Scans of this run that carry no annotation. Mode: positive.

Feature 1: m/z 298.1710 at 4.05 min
[128.1101,17]
[130.0655,21]
[145.0490,19]
[159.0723,92]
[160.0788,20]
[172.0779,100]
[173.0815,15]
[176.0935,13]
[177.0421,14]
[178.9982,11]
[179.0664,18]
[183.0719,13]
[184.0738,18]
[198.0901,19]
[202.1115,21]
[210.1001,22]
[211.0959,11]
[296.2042,27]

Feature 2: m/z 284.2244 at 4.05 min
[145.0567,17]
[159.0713,41]
[172.0777,61]
[174.0564,24]
[175.0608,41]
[183.0730,50]
[184.0769,100]
[185.0858,40]
[186.0608,47]
[188.0772,50]
[198.0953,75]
[199.1036,22]
[200.0793,23]
[202.0885,39]
[212.1098,19]
[226.1254,18]
[240.1412,25]
[268.1797,17]

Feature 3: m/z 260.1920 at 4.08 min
[130.0681,3]
[133.0535,1]
[146.0638,16]
[147.0714,20]
[148.0745,4]
[159.0704,3]
[162.0566,2]
[172.0754,2]
[174.0588,4]
[175.0675,100]
[176.0711,17]
[186.0570,3]
[188.0732,27]
[189.0801,6]
[200.1094,2]
[202.0889,2]

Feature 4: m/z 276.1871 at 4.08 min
[131.0707,4]
[134.0698,4]
[147.0681,10]
[148.0740,4]
[159.0698,24]
[160.0677,4]
[172.0705,5]
[175.0652,56]
[176.0715,5]
[183.0634,4]
[186.0963,10]
[188.0758,14]
[189.0828,5]
[202.0943,15]
[216.1019,5]
[230.1179,6]
[273.2090,10]
[274.1879,100]

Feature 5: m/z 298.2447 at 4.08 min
[143.1287,8]
[158.0645,11]
[159.0684,100]
[161.0840,6]
[172.0814,43]
[173.0841,13]
[174.0946,8]
[183.0807,7]
[184.0778,10]
[185.0958,7]
[186.0852,5]
[189.0802,7]
[198.0932,22]
[199.1053,9]
[210.0877,16]
[274.1524,7]
[289.8758,9]
[296.2050,8]

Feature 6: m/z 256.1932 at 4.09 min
[105.0358,3]
[130.0713,5]
[133.0631,3]
[146.0589,6]
[147.0708,15]
[159.0713,3]
[168.0835,5]
[172.0836,9]
[174.0621,4]
[175.0659,100]
[184.0783,11]
[185.0871,7]
[186.0567,44]
[188.0762,28]
[190.0942,4]
[198.0926,8]
[202.0936,6]
[214.1199,3]

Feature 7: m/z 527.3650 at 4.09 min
[123.1169,5]
[160.8980,5]
[169.0435,4]
[172.0736,5]
[210.0910,4]
[211.1369,4]
[212.1378,4]
[220.0743,5]
[260.1632,11]
[270.1877,100]
[271.1932,12]
[272.1983,8]
[284.6899,4]
[345.2324,3]
[353.6926,4]
[357.1937,17]
[381.2636,8]
[525.2991,4]

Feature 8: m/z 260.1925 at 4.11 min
[130.0690,3]
[133.0566,2]
[146.0636,22]
[147.0714,24]
[148.0749,3]
[158.0638,2]
[162.0557,2]
[174.0577,3]
[175.0672,100]
[176.0717,17]
[177.0746,2]
[188.0746,29]
[189.0789,7]

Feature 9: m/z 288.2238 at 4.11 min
[130.0677,14]
[146.0605,12]
[147.0701,14]
[158.0649,18]
[159.0712,63]
[160.0785,14]
[162.0598,34]
[172.0796,17]
[174.0605,8]
[175.0645,72]
[176.0718,25]
[183.0700,13]
[184.0767,34]
[188.0729,22]
[189.0842,10]
[198.0954,15]
[199.0968,19]
[286.1861,100]

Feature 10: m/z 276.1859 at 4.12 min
[147.0717,9]
[158.0646,4]
[159.0722,22]
[172.0785,3]
[173.0856,7]
[174.0552,5]
[175.0651,100]
[176.0663,14]
[178.0531,4]
[186.0946,3]
[188.0730,13]
[189.0803,6]
[192.0810,3]
[200.1051,4]
[201.0748,4]
[202.0912,8]
[273.2058,18]
[274.1867,73]

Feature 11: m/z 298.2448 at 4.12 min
[71.0851,12]
[125.0554,12]
[126.9514,15]
[130.0657,14]
[145.0569,15]
[157.0805,14]
[158.0566,14]
[159.0701,79]
[170.0978,15]
[172.0769,100]
[173.0892,19]
[184.1000,13]
[186.0904,15]
[198.0910,14]
[199.1055,15]
[210.0912,15]
[228.1374,14]
[296.2022,24]

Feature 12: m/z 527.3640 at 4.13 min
[155.0896,6]
[185.0873,15]
[211.1272,19]
[228.1374,6]
[260.1656,14]
[261.1700,7]
[268.1790,5]
[270.1913,100]
[271.1933,29]
[272.2083,16]
[273.2036,6]
[295.1635,11]
[327.6841,10]
[357.1814,21]
[381.2793,7]
[383.0740,7]
[383.2737,8]
[391.1759,8]

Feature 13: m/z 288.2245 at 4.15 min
[146.0605,9]
[147.0680,9]
[158.0618,11]
[159.0702,55]
[160.0746,14]
[162.0593,17]
[172.0798,20]
[173.0863,7]
[175.0651,74]
[176.0709,12]
[183.0683,7]
[184.0771,16]
[188.0751,26]
[198.0946,23]
[199.1002,7]
[200.0863,9]
[212.1082,12]
[286.1839,100]

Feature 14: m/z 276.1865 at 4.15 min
[119.0768,3]
[146.0619,17]
[147.0714,9]
[148.0767,4]
[159.0711,10]
[160.0783,7]
[162.0536,7]
[173.0841,5]
[175.0676,65]
[176.0718,20]
[178.0444,5]
[186.0884,7]
[188.0757,15]
[189.0858,10]
[190.0895,3]
[202.0886,9]
[273.2066,12]
[274.1856,100]

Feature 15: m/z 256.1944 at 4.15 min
[93.0646,5]
[146.0659,22]
[147.0674,6]
[159.0711,51]
[168.0772,6]
[172.0774,23]
[173.0815,12]
[174.0610,5]
[175.0669,66]
[184.0780,35]
[185.0784,14]
[186.0566,100]
[187.0696,9]
[198.0992,7]
[200.0661,9]
[202.0802,5]
[213.0765,5]
[252.1631,5]

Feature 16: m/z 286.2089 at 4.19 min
[146.0643,30]
[147.0708,15]
[158.0623,19]
[159.0710,100]
[162.0575,46]
[172.0783,31]
[174.0612,15]
[175.0654,66]
[183.0716,24]
[184.0802,76]
[185.0854,17]
[186.0634,26]
[188.0749,34]
[198.0957,48]
[200.0806,25]
[202.0915,15]
[212.1127,20]
[240.1414,21]

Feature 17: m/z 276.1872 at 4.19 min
[145.0571,2]
[146.0631,8]
[147.0720,13]
[159.0683,21]
[160.0761,7]
[162.0578,9]
[172.0814,5]
[174.0641,6]
[175.0657,100]
[176.0689,14]
[178.0500,5]
[186.0903,6]
[188.0725,21]
[189.0822,5]
[190.0811,3]
[202.0902,17]
[273.2013,11]
[274.1846,89]

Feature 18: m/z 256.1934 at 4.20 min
[92.0652,5]
[119.0562,4]
[130.0731,3]
[146.0611,12]
[147.0677,5]
[158.0681,5]
[159.0729,8]
[172.0811,5]
[174.0613,8]
[175.0663,24]
[184.0944,5]
[186.0593,100]
[187.0587,10]
[188.0705,5]
[199.0607,4]
[200.0733,7]
[201.0856,4]
[202.0903,11]

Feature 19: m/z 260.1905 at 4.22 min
[146.0634,14]
[147.0708,20]
[148.0795,2]
[159.0689,3]
[160.0751,2]
[162.0600,3]
[174.0597,6]
[175.0665,100]
[176.0712,18]
[186.0584,54]
[187.0616,13]
[188.0751,15]
[189.0816,6]
[200.0768,2]
[201.0790,2]
[202.0885,2]
[214.0906,2]
[258.1530,31]

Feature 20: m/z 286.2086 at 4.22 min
[146.0628,17]
[147.0701,17]
[158.0644,38]
[159.0722,100]
[160.0792,28]
[162.0577,69]
[172.0802,51]
[174.0575,13]
[175.0667,78]
[183.0751,15]
[184.0792,57]
[185.0852,22]
[186.0849,16]
[188.0748,24]
[198.0955,68]
[199.1004,20]
[212.1134,13]
[284.2022,15]

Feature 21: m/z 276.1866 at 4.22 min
[146.0657,10]
[147.0710,8]
[158.0605,4]
[159.0712,24]
[160.0764,9]
[162.0622,4]
[172.0831,9]
[173.0835,4]
[174.0586,5]
[175.0663,88]
[176.0714,8]
[186.0920,9]
[188.0754,9]
[189.0771,5]
[202.0931,10]
[203.0876,3]
[273.2102,14]
[274.1876,100]

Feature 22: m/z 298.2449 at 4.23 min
[144.0850,7]
[145.0557,6]
[159.0699,100]
[160.0807,20]
[172.0804,72]
[173.0849,16]
[175.0688,6]
[183.0730,7]
[185.0880,6]
[186.0875,8]
[198.0940,12]
[200.1087,12]
[202.1127,7]
[210.0948,12]
[225.1253,6]
[240.1443,6]
[256.1933,8]
[296.2107,20]

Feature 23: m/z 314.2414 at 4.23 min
[134.0656,48]
[158.0653,59]
[159.0729,100]
[160.0751,39]
[165.0979,37]
[171.0684,34]
[172.0827,44]
[173.0833,34]
[174.0580,41]
[175.0702,55]
[185.0903,77]
[188.0751,70]
[212.1427,45]
[214.1249,38]
[273.2047,36]
[296.2120,63]
[298.2140,60]
[312.2031,44]

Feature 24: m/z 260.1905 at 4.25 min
[130.0683,3]
[133.0561,3]
[146.0632,19]
[147.0712,19]
[159.0683,5]
[161.0504,2]
[174.0573,8]
[175.0657,100]
[176.0681,8]
[186.0583,78]
[187.0634,15]
[188.0761,26]
[189.0792,4]
[200.0775,4]
[201.0764,5]
[202.0886,5]
[214.0939,3]
[258.1533,43]

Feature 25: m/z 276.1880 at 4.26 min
[146.0616,3]
[147.0715,8]
[158.0619,5]
[159.0715,20]
[160.0755,5]
[161.0770,3]
[162.0566,6]
[172.0810,5]
[173.0827,7]
[174.0653,4]
[175.0661,39]
[176.0716,8]
[186.0960,9]
[188.0714,9]
[189.0832,4]
[202.0872,7]
[273.2099,14]
[274.1850,100]

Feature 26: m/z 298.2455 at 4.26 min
[130.0701,12]
[143.0757,9]
[146.0605,10]
[158.0702,13]
[159.0715,78]
[160.0817,17]
[172.0781,100]
[173.0828,30]
[175.0636,10]
[183.0639,9]
[184.0785,9]
[185.0789,10]
[186.0883,22]
[198.0942,12]
[199.0899,14]
[224.1216,11]
[226.1301,9]
[296.2066,13]

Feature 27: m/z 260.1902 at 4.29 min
[129.0570,2]
[130.0728,4]
[146.0611,12]
[147.0694,18]
[159.0717,4]
[161.0488,4]
[162.0562,3]
[174.0548,8]
[175.0657,100]
[176.0699,12]
[186.0581,59]
[187.0621,7]
[188.0750,13]
[189.0780,10]
[200.0747,6]
[201.0845,4]
[214.0873,3]
[258.1551,23]

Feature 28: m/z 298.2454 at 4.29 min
[145.0536,8]
[158.0587,16]
[159.0710,100]
[160.0776,16]
[172.0813,87]
[173.0831,49]
[183.0766,13]
[184.0739,14]
[186.0907,18]
[197.0827,9]
[198.0930,21]
[200.1048,15]
[211.0992,11]
[212.1062,17]
[228.1440,14]
[231.0250,10]
[282.8858,10]
[296.2062,37]

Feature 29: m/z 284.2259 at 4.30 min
[146.0636,37]
[158.0631,66]
[159.0714,76]
[160.0770,21]
[162.0567,35]
[172.0797,37]
[174.0571,18]
[175.0653,60]
[183.0695,53]
[184.0785,75]
[185.0839,39]
[186.0593,59]
[198.0948,100]
[199.1004,20]
[200.0748,18]
[212.1081,41]
[226.1264,20]
[240.1418,17]

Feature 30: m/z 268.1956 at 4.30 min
[130.0748,2]
[145.0567,2]
[158.0627,2]
[159.0703,39]
[160.0777,2]
[168.0831,18]
[170.0626,3]
[172.0785,23]
[173.0815,3]
[182.1007,2]
[183.0724,4]
[184.0786,100]
[185.0865,63]
[186.0910,17]
[198.0964,10]
[199.0988,2]
[200.1099,2]
[212.1082,3]

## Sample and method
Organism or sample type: Pseudomonas aeruginosa
MS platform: microTOF LC
This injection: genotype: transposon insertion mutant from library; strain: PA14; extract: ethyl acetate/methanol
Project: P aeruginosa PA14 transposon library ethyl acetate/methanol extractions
